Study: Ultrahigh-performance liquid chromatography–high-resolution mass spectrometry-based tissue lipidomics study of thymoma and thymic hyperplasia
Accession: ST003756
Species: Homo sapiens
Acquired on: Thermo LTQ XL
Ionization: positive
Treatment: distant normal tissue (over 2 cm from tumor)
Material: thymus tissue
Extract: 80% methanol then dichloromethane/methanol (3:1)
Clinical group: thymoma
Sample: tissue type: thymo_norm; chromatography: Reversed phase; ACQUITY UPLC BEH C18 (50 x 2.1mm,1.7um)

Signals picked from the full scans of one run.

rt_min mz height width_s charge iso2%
7.31 630.507 3.7e3 16 - -
7.31 784.651 3.3e3 9 - -
7.33 784.551 6.9e3 15 - -
7.33 429.304 3.1e3 11 - -
7.35 196.842 6.1e3 8 - -
7.37 792.586 9.5e3 12 1 -
7.37 573.489 4.1e3 40 - -
7.38 113.107 7.2e4 11 - -
7.38 540.533 3.1e4 11 1 6
7.38 196.838 6.1e3 3 - -
7.38 775.550 3.7e3 13 - -
7.38 246.242 3.0e3 111 - -
7.42 145.169 6.7e4 27 - -
7.42 854.570 5.0e3 14 - -
7.42 758.541 4.8e3 10 1 -
7.42 579.579 3.6e3 11 1 -
7.44 115.122 5.3e4 23 - -
7.44 818.601 9.5e3 11 1 21
7.44 684.554 6.0e3 15 1 -
7.44 431.382 3.1e3 92 - -
7.46 705.610 3.8e3 13 - -
7.48 572.486 1.4e4 59 - -
7.49 429.404 7.1e4 114 - -
7.49 798.597 1.0e4 14 1 -
7.49 932.619 8.0e3 13 1 -
7.49 887.562 3.3e3 12 1 -
7.53 100.511 1.1e4 10 - -
7.53 860.612 5.0e3 13 1 25
7.53 930.601 3.2e3 12 - -
7.55 494.564 3.1e4 11 1 5
7.55 524.501 9.2e3 11 1 -
7.55 957.523 3.4e3 11 - -
7.59 111.091 4.7e4 24 - -
7.59 569.558 3.1e3 10 - -
7.61 792.549 8.7e3 22 1 -
7.62 632.606 3.6e3 75 - -
7.64 158.117 3.6e3 32 - -
7.64 784.515 3.3e3 12 - -
7.64 784.654 3.1e3 14 - -
7.66 784.620 6.8e3 9 - -
7.66 784.556 6.7e3 16 - -
7.66 784.643 3.2e3 12 - -
7.68 717.588 5.0e4 12 1 -
7.70 638.606 8.7e3 10 1 -
7.70 196.841 6.2e3 11 - -
7.70 198.723 3.8e3 10 - -
7.72 115.122 5.4e4 42 - -
7.72 437.344 1.2e4 142 - -
7.72 762.525 6.0e3 19 1 -
7.75 710.570 3.4e4 11 1 10
7.75 785.617 4.4e3 13 - -
7.75 178.037 4.4e3 42 - -
7.75 784.631 4.0e3 9 1 -
7.77 746.568 6.2e4 13 - -
7.77 682.538 2.0e4 11 1 8
7.77 151.061 3.5e3 6 - -
7.79 812.540 2.2e4 21 - -
7.79 692.556 6.7e3 14 1 -
7.79 766.553 6.0e3 10 1 -
7.79 784.610 5.0e3 18 - -
7.79 166.086 3.1e3 22 - -
7.83 747.570 1.9e4 15 1 -
7.83 880.587 5.5e3 17 1 -
7.85 796.582 2.8e4 13 1 10
7.85 813.543 9.5e3 20 1 -
7.85 838.556 5.4e3 24 - -
7.85 822.596 3.8e3 12 - -
7.86 768.573 1.3e4 6 1 18
7.88 132.101 6.5e4 11 - -
7.88 740.542 9.1e3 11 1 -
7.90 660.637 1.4e4 55 - -
7.90 839.559 3.8e3 16 1 -
7.90 568.480 3.0e3 10 - -
7.92 774.598 1.5e4 14 1 -
7.94 638.212 7.9e3 11 1 27
7.94 614.175 7.4e3 14 1 -
7.94 800.612 4.0e3 14 1 -
7.95 196.843 7.2e3 17 - -
7.95 142.143 4.1e3 13 - -
7.95 569.605 3.8e3 9 - -
7.95 210.196 3.3e3 44 - -
7.97 568.549 2.2e4 11 1 -
7.97 568.533 9.2e3 7 1 -
7.97 886.628 5.1e3 12 1 -
7.97 198.728 4.8e3 11 - -
7.97 634.538 4.0e3 23 1 -
7.97 568.619 3.7e3 14 - -
7.97 606.506 3.0e3 18 - -
7.99 568.611 7.3e3 12 - -
7.99 750.539 4.5e3 19 - -
7.99 487.038 3.6e3 54 - -
8.01 568.639 3.9e3 11 - -
8.04 614.182 3.6e3 4 - -
8.06 756.552 6.4e4 11 1 -
8.06 718.571 8.7e3 29 - -
8.06 633.525 4.2e3 10 - -
8.08 660.554 1.4e4 13 1 -
8.08 502.291 8.7e3 14 1 -
8.08 661.640 6.1e3 54 - -
8.08 608.606 3.3e3 15 - -
8.10 766.536 3.0e4 16 - -
8.10 782.567 2.8e4 15 1 -
8.10 584.522 1.4e4 15 1 -
8.10 151.096 7.2e3 77 - -
8.10 196.838 6.5e3 8 - -
8.10 156.149 4.0e3 24 - -
8.10 794.895 3.0e3 44 - -
8.12 556.492 5.8e3 16 1 -
8.12 719.574 4.2e3 26 - -
8.13 522.595 1.0e4 48 - -
8.15 132.101 7.4e4 38 - -
8.15 111.091 5.1e4 20 - -
8.15 767.538 1.3e4 20 1 -
8.15 821.621 3.8e3 21 - -
8.15 146.173 3.7e3 9 - -
8.15 457.434 3.1e3 27 - -
8.15 813.555 3.0e3 10 - -
8.17 788.541 3.4e4 27 - -
8.17 600.518 3.0e4 11 1 7
8.17 196.841 5.5e3 4 - -
8.17 139.049 5.1e3 14 - -
8.17 416.372 3.1e3 16 - -
8.21 572.486 1.2e4 14 1 -
8.23 789.544 1.3e4 30 1 -
8.24 145.169 6.8e4 10 - -
8.24 324.216 2.7e4 62 - -
8.24 522.522 2.1e4 10 1 -
8.24 460.267 8.4e3 72 - -
8.24 724.524 6.7e3 23 1 -
8.24 567.580 6.1e3 11 - -
8.24 531.349 5.2e3 64 - -
8.26 742.536 5.4e4 14 1 -
8.26 792.550 8.7e3 12 1 -
8.26 159.149 4.0e3 23 - -
8.30 820.618 5.7e3 26 - -
8.30 186.148 3.7e3 7 - -
8.32 768.551 2.3e4 17 1 10
8.32 774.588 4.9e3 16 - -
8.34 798.597 4.5e3 24 - -
8.34 604.579 3.1e3 16 1 -
8.37 268.299 1.1e4 12 - -
8.37 708.462 8.1e3 7 1 -
8.37 709.559 3.1e3 14 - -
8.39 708.470 7.7e3 15 1 -
8.39 551.309 5.0e3 18 - -
8.39 429.281 3.1e3 13 - -
8.41 764.571 3.0e4 15 1 -
8.41 709.487 1.1e4 10 - -
8.41 709.541 8.7e3 15 1 -
8.41 681.503 5.9e3 8 - -
8.41 722.523 4.5e3 9 - -
8.41 732.491 3.6e3 15 - -
8.43 836.614 2.1e4 19 1 -
8.43 754.535 9.6e3 14 1 -
8.43 152.331 7.5e3 6 - -
8.43 198.723 5.9e3 5 - -
8.43 775.551 5.5e3 13 - -
8.43 122.125 5.5e3 14 - -
8.43 152.442 5.4e3 7 - -
8.43 552.304 4.0e3 14 - -
8.43 265.195 3.3e3 17 - -
8.44 478.291 8.0e3 16 1 -
8.44 746.593 8.0e3 17 - -
8.44 607.374 6.4e3 13 - -
8.44 177.130 5.0e3 16 - -
8.44 776.554 4.7e3 14 - -
8.44 907.606 4.4e3 15 - -
8.44 721.503 3.8e3 15 1 -
8.44 735.527 3.6e3 13 - -
8.44 311.330 3.2e3 14 - -
8.44 181.101 3.0e3 17 - -
8.46 685.433 7.6e3 15 1 -
8.46 551.300 5.3e3 25 - -
8.46 552.309 4.8e3 7 - -
8.46 752.534 4.5e3 16 - -
8.46 712.521 3.1e3 13 - -
8.48 582.508 5.6e4 12 1 5
8.48 738.547 1.4e4 17 1 -
8.48 198.727 6.1e3 4 - -
8.48 708.422 4.6e3 10 - -
8.48 708.606 3.6e3 15 - -
8.48 495.239 3.5e3 18 - -
8.48 523.598 3.4e3 62 - -
8.50 610.539 6.2e4 13 1 5
8.50 732.552 4.3e4 12 1 5
8.50 658.539 3.3e4 13 1 7
8.50 906.603 8.9e3 14 - -
8.50 772.608 5.8e3 15 - -
8.50 773.534 5.4e3 17 1 -
8.50 731.488 5.4e3 15 - -
8.50 862.628 4.4e3 25 1 -
8.50 495.234 4.0e3 14 - -
8.51 807.613 8.4e3 10 1 -
8.51 777.567 6.3e3 18 1 -
8.51 700.525 4.6e3 9 - -
8.53 686.570 3.0e4 14 1 12
8.53 607.365 5.0e3 19 - -
8.55 770.604 6.6e4 14 1 -
8.57 719.602 5.0e3 14 1 -
8.58 684.554 1.8e4 12 1 -
8.60 712.585 2.3e4 10 1 10
8.64 113.107 7.2e4 11 - -
8.64 726.541 9.3e3 16 1 -
8.66 613.477 3.4e3 15 - -
8.66 156.149 3.4e3 11 - -
8.67 752.555 1.2e4 12 - -
8.67 611.606 6.7e3 10 1 -
8.69 102.129 3.1e3 10 - -
8.71 839.560 3.3e3 13 - -
8.73 1076.027 6.7e3 8 1 -
8.73 560.499 5.4e3 13 1 -
8.74 520.507 2.7e4 13 1 -
8.74 753.558 5.2e3 13 - -
8.76 734.614 2.4e4 19 1 -
8.76 734.642 1.2e4 5 1 -
8.76 734.487 1.1e4 13 1 -
8.76 838.555 6.3e3 29 - -
8.76 1121.084 3.1e3 6 1 -
8.78 196.834 9.9e3 6 - -
8.78 851.537 7.0e3 15 - -
8.78 734.765 4.4e3 12 2 -
8.78 734.341 3.7e3 7 - -
8.78 984.513 3.6e3 14 - -
8.80 735.593 2.8e4 6 - -
8.80 756.548 2.3e4 13 1 -
8.80 735.532 1.7e4 11 - -
8.80 183.644 1.2e4 18 - -
8.80 735.467 6.0e3 11 - -
8.80 918.523 5.1e3 15 - -
8.80 822.540 5.0e3 16 - -
8.80 735.402 3.8e3 5 - -
8.80 732.586 3.4e3 10 - -
8.80 816.562 3.1e3 15 - -
8.81 814.555 2.7e4 21 - -
8.81 198.726 7.6e3 9 - -
8.81 640.621 6.7e3 10 - -
8.81 734.812 4.6e3 16 2 -
8.81 734.330 4.4e3 9 - -
8.81 735.455 4.3e3 10 - -
8.81 794.894 4.1e3 6 - -
8.81 146.164 4.0e3 31 - -
8.81 734.852 4.0e3 12 2 -
8.81 735.418 3.9e3 8 - -
8.81 734.883 3.0e3 8 - -
8.83 102.091 3.5e4 362 - -
8.83 850.534 1.4e4 14 - -
8.83 798.597 9.8e3 17 1 -
8.83 538.504 7.0e3 13 - -
8.83 183.895 5.4e3 17 - -
8.83 735.436 4.9e3 11 - -
8.83 734.841 3.7e3 10 - -
8.83 734.871 3.7e3 17 - -
8.83 772.521 3.0e3 14 - -
8.84 734.527 2.7e4 12 - -
8.84 196.839 1.1e4 5 - -
8.84 283.741 1.1e4 33 - -
8.84 734.710 6.3e3 13 1 -
8.84 734.863 5.9e3 10 2 -
8.84 734.316 5.5e3 13 3 -
8.84 734.276 3.7e3 15 2 -
8.84 736.888 3.4e3 10 - -
8.84 183.770 3.4e3 11 - -
8.84 745.555 3.4e3 9 - -
8.84 913.601 3.2e3 9 - -
8.84 735.444 3.2e3 11 - -
8.84 760.698 3.2e3 6 - -
8.86 734.649 1.4e4 14 1 -
8.86 734.426 6.9e3 14 3 -
8.86 734.703 6.1e3 15 1 -
8.86 730.538 5.0e3 16 1 -
8.86 736.537 4.3e3 12 - -
8.88 815.558 1.1e4 31 - -
8.88 738.578 8.4e3 16 - -
8.88 890.528 5.1e3 15 - -
8.88 731.578 4.8e3 13 - -
8.88 734.391 4.7e3 11 - -
8.88 759.068 3.5e3 12 - -
8.89 760.678 7.4e3 8 - -
8.89 734.680 6.6e3 5 - -
8.89 801.566 6.2e3 16 1 -
8.89 736.596 5.9e3 15 - -
8.91 768.549 3.0e4 16 1 -
8.91 734.515 1.8e4 9 - -
8.91 734.635 1.7e4 9 - -
8.91 198.724 6.9e3 13 - -
8.91 760.462 5.7e3 20 1 -
8.91 760.327 4.0e3 12 - -
8.91 753.586 3.7e3 10 - -
8.93 760.704 9.1e3 16 - -
8.93 760.455 8.4e3 17 1 -
8.93 761.695 4.7e3 14 - -
8.93 186.854 4.3e3 14 - -
8.94 760.631 2.4e4 14 1 -
8.94 760.518 2.0e4 21 - -
8.94 760.533 2.0e4 10 1 -
8.94 760.485 1.3e4 16 1 -
8.94 763.608 7.9e3 9 - -
8.94 771.571 5.4e3 6 - -
8.94 794.904 5.3e3 12 - -
8.94 939.617 4.1e3 10 - -
8.94 916.541 4.1e3 20 1 -
8.94 757.555 3.9e3 10 - -
8.94 1010.531 3.5e3 20 - -
8.94 760.314 3.4e3 11 2 -
8.96 198.728 7.6e3 22 - -
8.96 760.852 5.5e3 12 - -
8.96 761.468 3.6e3 11 - -
8.98 761.554 2.6e4 15 - -
8.98 944.537 4.3e3 20 - -
8.98 758.576 4.1e3 12 - -
8.98 760.298 4.0e3 9 2 -
8.98 760.949 3.7e3 7 - -
8.98 190.274 3.0e3 14 - -
8.98 763.028 3.0e3 13 - -
8.99 810.571 1.9e4 16 - -
8.99 196.835 1.3e4 21 - -
8.99 190.148 1.3e4 18 - -
8.99 810.541 6.5e3 15 - -
8.99 190.399 6.3e3 17 - -
8.99 810.517 5.1e3 8 - -
8.99 706.572 4.2e3 14 - -
8.99 760.841 3.7e3 7 - -
8.99 759.582 3.6e3 10 - -
8.99 761.414 3.2e3 9 3 -
9.01 782.564 2.6e4 16 1 -
9.01 760.524 2.2e4 11 1 15
9.01 760.639 2.0e4 17 1 -
9.01 876.549 1.5e4 17 1 -
9.01 760.693 8.8e3 13 - -
9.01 760.399 7.0e3 16 2 -
9.01 795.570 6.4e3 19 - -
9.01 429.253 5.7e3 21 - -
9.01 760.830 4.7e3 15 - -
9.01 760.279 4.6e3 6 2 -
9.01 618.124 3.9e3 7 - -
9.01 760.864 3.7e3 16 - -
9.01 315.371 3.2e3 8 - -
9.02 760.552 4.6e4 16 - -
9.02 760.622 3.8e4 16 1 16
9.02 564.533 1.8e4 15 1 -
9.02 760.676 1.4e4 10 - -
9.02 761.522 1.0e4 16 - -
9.02 760.430 1.0e4 13 3 -
9.02 848.555 7.5e3 14 - -
9.02 609.590 7.1e3 13 1 -
9.02 198.730 6.8e3 15 - -
9.02 760.888 6.0e3 12 - -
9.02 760.349 4.6e3 10 - -
9.04 761.566 4.5e4 10 - -
9.04 761.616 3.1e4 14 1 -
9.04 811.578 1.6e4 11 - -
9.04 811.632 1.4e4 14 - -
9.04 832.578 9.6e3 13 - -
9.04 760.443 6.9e3 9 3 -
9.04 760.380 5.8e3 16 3 -
9.04 202.652 5.5e3 15 - -
9.04 759.573 5.0e3 20 - -
9.04 760.795 4.8e3 13 - -
9.04 734.641 3.6e3 10 - -
9.04 218.138 3.3e3 29 - -
9.04 760.876 3.1e3 13 - -
9.06 786.624 1.2e4 3 - -
9.06 851.625 3.8e3 20 - -
9.06 202.903 3.1e3 16 - -
9.07 757.621 2.8e4 15 1 13
9.07 794.567 1.1e4 16 - -
9.07 783.634 1.0e4 15 1 -
9.07 760.753 4.4e3 16 - -
9.07 761.455 3.7e3 6 - -
9.07 810.455 3.0e3 9 - -
9.09 639.493 1.3e4 13 1 -
9.09 810.668 8.6e3 16 1 -
9.09 655.468 7.0e3 12 1 -
9.09 833.582 3.6e3 13 - -
9.09 702.541 3.2e3 16 - -
9.11 198.735 3.4e3 14 - -
9.11 811.527 3.4e3 8 - -
9.12 796.617 8.7e3 14 1 28
9.12 273.493 8.1e3 23 - -
9.12 810.507 4.0e3 13 - -
9.12 932.618 3.4e3 12 1 -
9.12 816.561 3.2e3 11 - -
9.14 786.566 8.8e3 16 - -
9.14 634.522 7.4e3 14 - -
9.14 634.559 6.7e3 12 - -
9.14 634.515 5.9e3 13 - -
9.16 429.232 3.9e3 10 - -
9.16 662.600 3.7e3 9 - -
9.16 687.475 3.3e3 13 - -
9.16 787.642 3.2e3 17 - -
9.17 196.838 8.5e3 5 - -
9.17 926.564 4.9e3 16 - -
9.17 620.595 3.2e3 12 - -
9.21 608.523 6.5e4 11 1 -
9.21 550.553 2.0e4 12 1 -
9.21 582.579 8.7e3 12 - -
9.21 161.071 3.0e3 28 - -
9.23 736.541 3.1e3 23 - -
9.24 636.554 4.7e4 11 1 7
9.26 566.549 3.9e4 13 1 -
